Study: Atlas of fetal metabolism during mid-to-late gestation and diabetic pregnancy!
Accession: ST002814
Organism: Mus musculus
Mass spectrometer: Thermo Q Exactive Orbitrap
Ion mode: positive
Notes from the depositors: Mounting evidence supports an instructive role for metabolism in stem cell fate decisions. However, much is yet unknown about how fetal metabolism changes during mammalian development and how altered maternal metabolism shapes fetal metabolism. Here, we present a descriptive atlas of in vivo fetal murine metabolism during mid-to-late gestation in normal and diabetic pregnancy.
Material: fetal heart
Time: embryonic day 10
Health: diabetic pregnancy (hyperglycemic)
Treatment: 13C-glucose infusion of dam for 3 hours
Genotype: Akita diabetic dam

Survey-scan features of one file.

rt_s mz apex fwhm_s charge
387 149.026 3.2e4 23 -
387 187.097 2.5e4 13 -
387 401.247 2.5e4 45 -
387 112.076 2.4e4 39 -
387 246.181 2.3e4 20 -
387 81.045 2.1e4 70 -
390 202.071 2.6e5 16 -
390 247.128 2.6e5 13 -
390 154.050 2.2e5 16 -
390 142.050 1.7e5 16 -
390 156.040 1.4e5 16 -
390 205.068 1.3e5 9 -
390 385.128 1.0e5 20 -
390 161.056 9.0e4 13 -
390 669.179 8.8e4 22 -
390 342.139 7.5e4 26 -
390 184.060 7.4e4 20 -
390 297.290 7.4e4 45 -
390 145.049 7.2e4 13 -
390 212.053 6.9e4 39 -
390 219.122 6.6e4 16 -
390 201.112 6.5e4 13 -
390 89.035 5.7e4 22 -
390 212.139 5.4e4 23 -
390 183.051 5.4e4 16 -
390 198.088 5.2e4 26 -
390 266.123 5.1e4 26 -
390 272.134 4.8e4 16 -
390 269.039 4.7e4 23 -
390 183.044 4.4e4 22 -
390 232.118 4.4e4 26 -
390 671.178 4.4e4 29 -
390 240.108 4.1e4 16 -
390 183.097 4.1e4 13 -
390 221.018 3.5e4 26 -
390 163.071 3.3e4 22 -
390 80.948 3.1e4 13 -
390 141.029 3.0e4 13 -
390 215.103 2.8e4 29 -
390 110.072 2.8e4 45 -
390 248.113 2.6e4 29 -
390 230.114 2.5e4 29 -
390 230.102 2.5e4 16 -
390 226.108 2.3e4 19 -
390 85.028 1.8e4 20 -
390 188.092 1.7e4 36 -
390 380.191 1.6e4 13 -
393 192.123 3.5e5 16 -
393 201.052 1.7e5 26 -
393 212.059 1.6e5 20 -
393 504.323 1.1e5 23 1
393 286.114 1.0e5 26 -
393 157.086 9.4e4 16 -
393 224.091 9.0e4 35 -
393 155.045 8.6e4 22 -
393 196.060 5.5e4 26 -
393 157.024 4.3e4 16 -
393 180.040 2.8e4 13 -
393 277.013 2.3e4 13 -
393 131.082 2.3e4 36 -
393 334.139 2.0e4 13 -
393 242.123 1.9e4 16 -
393 278.247 1.9e4 38 -
397 212.087 2.1e5 38 -
397 212.084 1.8e5 48 -
397 175.096 1.6e5 16 -
397 79.007 1.0e5 13 -
397 79.451 9.7e4 13 -
397 212.078 4.5e4 86 -
397 204.098 3.8e4 29 -
397 140.045 3.6e4 16 -
397 344.091 3.3e4 13 -
397 263.237 3.0e4 48 -
397 390.132 3.0e4 26 -
397 155.010 2.9e4 13 -
397 203.123 2.7e4 16 -
397 174.076 2.1e4 19 -
397 124.097 2.1e4 42 -
397 150.076 2.1e4 32 -
400 216.063 4.0e5 19 -
400 189.106 3.8e5 26 -
400 200.113 3.7e5 26 1
400 79.229 2.5e5 9 -
400 165.076 1.4e5 29 -
400 210.076 1.4e5 19 -
400 408.143 1.4e5 22 1
400 250.068 1.2e5 13 -
400 206.133 1.1e5 26 -
400 79.673 1.1e5 13 -
400 186.096 7.9e4 26 -
400 307.059 7.4e4 25 -
400 212.118 5.9e4 71 -
400 129.055 4.9e4 32 -
400 212.069 4.2e4 25 -
400 188.103 4.2e4 26 -
400 173.021 4.2e4 13 -
400 262.128 4.0e4 22 -
400 213.016 3.9e4 19 -
400 201.196 3.6e4 26 -
400 168.069 3.3e4 52 -
400 135.075 3.2e4 23 -
400 232.060 2.9e4 19 -
400 209.987 2.9e4 36 -
400 128.057 2.8e4 22 -
400 98.984 2.7e4 13 -
400 298.274 2.3e4 39 -
400 349.079 2.3e4 13 -
403 78.785 1.6e5 13 -
403 289.048 1.5e5 29 -
403 147.065 6.7e4 29 -
403 230.042 4.2e4 19 -
403 141.999 3.4e4 29 -
403 445.041 2.9e4 16 -
403 199.169 2.8e4 52 -
403 153.139 2.6e4 13 -
403 757.016 1.6e4 16 -
406 155.154 2.5e5 23 -
406 220.118 1.4e5 23 -
406 79.895 1.1e5 16 -
406 203.091 9.6e4 23 -
406 356.091 7.5e4 19 -
406 322.106 6.4e4 16 -
406 332.075 5.6e4 19 -
406 167.070 5.6e4 16 -
406 139.075 3.4e4 32 -
406 290.154 3.1e4 23 -
406 224.185 2.3e4 77 -
409 349.117 2.3e5 20 1
409 182.190 1.2e5 29 -
409 212.177 7.8e4 29 -
409 129.041 7.1e4 32 -
409 79.227 5.7e4 26 -
409 147.149 3.7e4 17 -
409 183.040 3.6e4 46 -
409 380.096 2.8e4 23 -
409 211.984 2.2e4 19 -
409 203.184 2.0e4 25 -
413 288.289 1.6e5 43 -
413 223.092 6.2e4 26 -
413 194.010 4.7e4 45 -
413 231.117 3.2e4 26 -
413 196.007 2.9e4 42 -
413 180.159 2.4e4 96 -
413 659.062 2.3e4 23 -
413 299.258 2.3e4 26 -
416 282.118 2.4e5 17 1
416 288.138 1.5e5 20 -
416 252.108 1.1e5 20 -
416 718.022 7.2e4 48 -
416 220.064 7.2e4 20 -
416 188.128 6.6e4 70 -
416 210.097 5.8e4 42 -
416 247.140 5.3e4 20 -
416 711.017 5.2e4 20 -
416 102.128 5.1e4 29 -
416 253.111 5.0e4 17 -
416 716.994 4.6e4 17 -
416 741.562 4.4e4 20 -
416 471.556 4.3e4 23 -
416 292.102 4.3e4 16 -
416 230.047 4.2e4 23 -
416 443.057 3.9e4 26 -
416 285.128 3.9e4 17 -
416 709.277 2.9e4 23 -
416 710.847 2.7e4 23 -
419 287.044 3.4e5 29 -
419 132.066 3.2e5 36 -
419 556.053 1.9e5 26 1
419 656.069 1.8e5 29 -
419 181.037 1.7e5 29 -
419 310.113 1.2e5 16 -
419 419.551 1.0e5 26 -
419 713.001 1.0e5 26 -
419 118.123 9.9e4 26 -
419 218.045 9.1e4 20 -
419 228.108 9.1e4 42 -
419 159.051 8.1e4 29 -
419 120.050 7.5e4 16 -
419 337.050 5.8e4 23 -
419 229.112 5.1e4 26 -
419 472.555 4.9e4 23 -
419 601.065 4.9e4 26 -
419 872.574 4.8e4 20 -
419 725.047 4.8e4 23 -
419 255.118 4.6e4 16 -
419 80.117 4.5e4 26 -
419 421.549 4.5e4 29 -
419 452.044 4.2e4 29 -
419 526.557 4.2e4 16 -
419 714.841 4.0e4 23 -
419 722.016 3.9e4 36 -
419 218.102 3.3e4 45 -
419 712.982 3.3e4 20 -
419 313.545 3.3e4 20 -
419 507.045 2.4e4 20 -
419 79.784 2.0e4 17 -
423 79.673 4.0e5 29 -
423 874.072 3.7e5 23 1
423 78.785 3.6e5 26 -
423 660.063 3.4e5 29 -
423 658.065 3.4e5 29 -
423 873.074 3.3e5 23 -
423 555.055 3.1e5 23 -
423 391.053 3.1e5 26 -
423 503.050 2.9e5 29 -
423 442.059 2.6e5 26 -
423 662.060 2.3e5 29 -
423 495.062 2.2e5 26 -
423 609.055 2.2e5 26 1
423 74.061 2.1e5 26 -
423 450.047 2.0e5 26 -
423 603.064 2.0e5 29 -
423 79.895 1.6e5 19 -
423 395.047 1.6e5 29 -
423 664.057 1.3e5 26 -
423 290.134 1.3e5 23 -
423 447.051 1.1e5 26 -
423 289.041 1.1e5 26 -
423 714.563 1.1e5 16 -
423 339.047 1.1e5 26 -
423 505.047 8.7e4 29 -
423 78.563 7.8e4 29 -
423 711.568 7.3e4 26 -
423 420.550 6.8e4 20 -
423 178.071 6.5e4 29 -
423 549.064 6.4e4 23 -
423 552.559 5.7e4 20 -
423 869.081 5.7e4 16 -
423 176.092 5.4e4 32 -
423 711.278 5.3e4 26 -
423 715.274 5.2e4 29 -
423 397.044 5.1e4 23 -
423 716.559 5.0e4 16 -
423 819.071 4.9e4 16 -
423 312.547 4.8e4 23 -
423 873.574 4.8e4 23 1
423 122.070 4.7e4 19 -
423 551.560 4.2e4 16 -
423 161.092 4.0e4 47 -
423 555.554 4.0e4 20 -
423 392.050 3.9e4 20 -
423 365.550 3.6e4 23 -
423 416.556 3.6e4 20 -
423 717.270 3.0e4 23 -
423 714.869 2.9e4 26 -
423 156.984 2.6e4 35 -
423 178.764 2.5e4 20 -
426 283.050 3.4e5 29 -
426 550.062 3.0e5 26 -
426 393.050 2.8e5 26 -
426 872.076 2.8e5 23 -
426 173.092 2.6e5 35 -
426 871.078 1.8e5 26 -
426 604.064 1.7e5 20 -
426 258.223 1.6e5 22 -
426 389.056 1.3e5 26 -
426 126.022 1.2e5 13 -
426 870.079 1.2e5 26 -
426 713.131 1.1e5 26 -
426 344.041 1.1e5 29 -
426 418.553 1.1e5 23 -
426 712.565 1.0e5 23 -
426 713.564 1.0e5 26 -
426 713.118 9.3e4 33 -
426 417.554 7.6e4 23 -
426 212.179 7.4e4 47 -
426 553.557 6.5e4 20 -
426 713.273 6.4e4 29 -
426 666.054 6.3e4 26 -
426 364.552 5.8e4 16 -
426 341.044 5.6e4 26 -
426 554.556 5.2e4 13 -
426 167.154 5.0e4 13 -
426 739.567 4.9e4 20 -
426 654.071 4.7e4 26 -
426 548.064 4.3e4 20 -
426 821.069 4.3e4 20 -
426 793.569 4.1e4 13 -
426 877.566 3.5e4 16 -
426 178.265 3.3e4 26 -
426 710.876 3.3e4 19 -
426 177.766 2.7e4 26 -
429 144.065 1.1e5 32 -
429 258.050 1.0e5 16 -
429 212.014 8.3e4 42 -
432 258.068 3.4e5 19 -
432 182.093 3.2e5 10 -
432 259.107 2.9e5 22 -
432 145.049 2.9e5 13 -
432 364.116 2.6e5 16 1
432 183.097 2.3e5 13 -
432 258.000 2.2e5 16 -
432 141.029 2.0e5 13 -
432 178.107 1.9e5 13 -
432 252.071 1.7e5 16 -
432 258.216 1.5e5 16 -
432 171.065 1.4e5 16 -
432 174.087 1.3e5 32 -
432 163.060 1.2e5 23 -
432 405.068 1.2e5 10 -
432 258.140 1.1e5 13 -
432 162.076 9.2e4 19 -
432 223.081 7.8e4 23 -
432 114.055 6.0e4 16 -
432 216.086 5.5e4 19 -
432 184.035 4.1e4 13 -
432 174.112 3.8e4 61 -
432 140.034 3.8e4 47 -
432 244.190 3.2e4 51 -
435 336.087 3.6e5 19 -
435 332.090 2.6e5 12 -
435 773.075 2.5e5 13 -
435 523.047 2.4e5 9 -
435 311.135 2.4e5 12 -
435 196.060 2.3e5 19 -
435 284.079 2.0e5 12 -
435 124.999 2.0e5 19 -
435 398.032 1.9e5 9 -
435 143.081 1.7e5 12 -
435 346.106 1.7e5 16 -
435 213.094 1.6e5 68 -
435 312.139 1.6e5 12 -
435 86.061 1.4e5 12 -
435 232.081 1.4e5 13 -
435 184.073 1.4e5 22 -
435 284.106 1.3e5 16 -
435 182.045 1.2e5 22 -
435 314.146 1.2e5 19 -
435 206.102 1.1e5 16 -
435 229.118 1.0e5 12 -
435 158.081 9.8e4 44 -
435 191.102 9.3e4 16 -
435 104.107 9.0e4 22 -
435 406.127 9.0e4 19 -
435 717.124 8.1e4 35 -
435 164.092 7.4e4 38 -
435 234.097 7.1e4 35 -
435 318.129 6.6e4 72 -
435 233.055 6.5e4 19 -
435 98.984 6.0e4 19 -
435 219.134 5.2e4 19 -
435 86.096 5.2e4 13 -
435 91.052 4.9e4 19 -
435 280.091 4.7e4 16 -
435 71.073 4.4e4 13 -
435 234.040 4.2e4 42 -
435 226.071 2.8e4 45 -
438 126.037 3.3e5 13 -
438 132.083 3.0e5 25 -
438 590.112 2.8e5 16 -
438 192.159 2.5e5 48 -
438 343.164 2.4e5 22 -
438 715.127 2.3e5 16 -
438 126.026 1.7e5 22 -
438 263.146 1.5e5 13 -
438 125.984 1.4e5 16 -
438 362.083 1.3e5 16 -
438 156.097 1.2e5 31 -
438 389.179 1.2e5 13 -
438 156.053 1.1e5 25 -
438 84.044 8.4e4 9 -
438 840.139 7.7e4 13 -
438 131.082 6.9e4 22 -
438 405.208 6.2e4 19 -
438 151.088 5.5e4 25 -
438 72.056 5.3e4 16 -
438 204.123 4.7e4 25 -
438 153.138 4.0e4 16 -
441 501.065 3.1e5 13 -
441 626.079 2.4e5 16 -
441 127.021 2.3e5 16 -
441 114.066 1.7e5 28 -
441 518.091 1.7e5 13 -
441 393.077 1.2e5 13 -
441 751.093 8.8e4 13 -
441 378.045 8.2e4 13 -
441 201.160 7.8e4 55 -
441 110.007 6.7e4 13 -
441 628.075 5.3e4 13 -
441 110.013 2.4e4 19 -
441 401.247 2.4e4 25 -
445 147.069 3.6e5 19 -
445 126.039 3.0e5 13 -
445 126.007 2.7e5 19 -
445 126.027 2.5e5 16 -
445 126.017 2.5e5 16 -
445 132.090 2.3e5 16 -
445 129.066 2.2e5 25 -
445 132.085 2.0e5 22 -
445 147.068 1.9e5 25 -
445 147.063 1.6e5 10 -
445 126.059 1.4e5 13 -
445 147.050 1.4e5 22 -
445 127.019 1.1e5 19 -
445 126.016 1.0e5 16 -
445 126.012 8.8e4 16 -
445 206.048 7.8e4 19 -
445 87.079 5.2e4 22 -
445 337.109 3.6e4 16 -
445 212.072 3.5e4 31 -
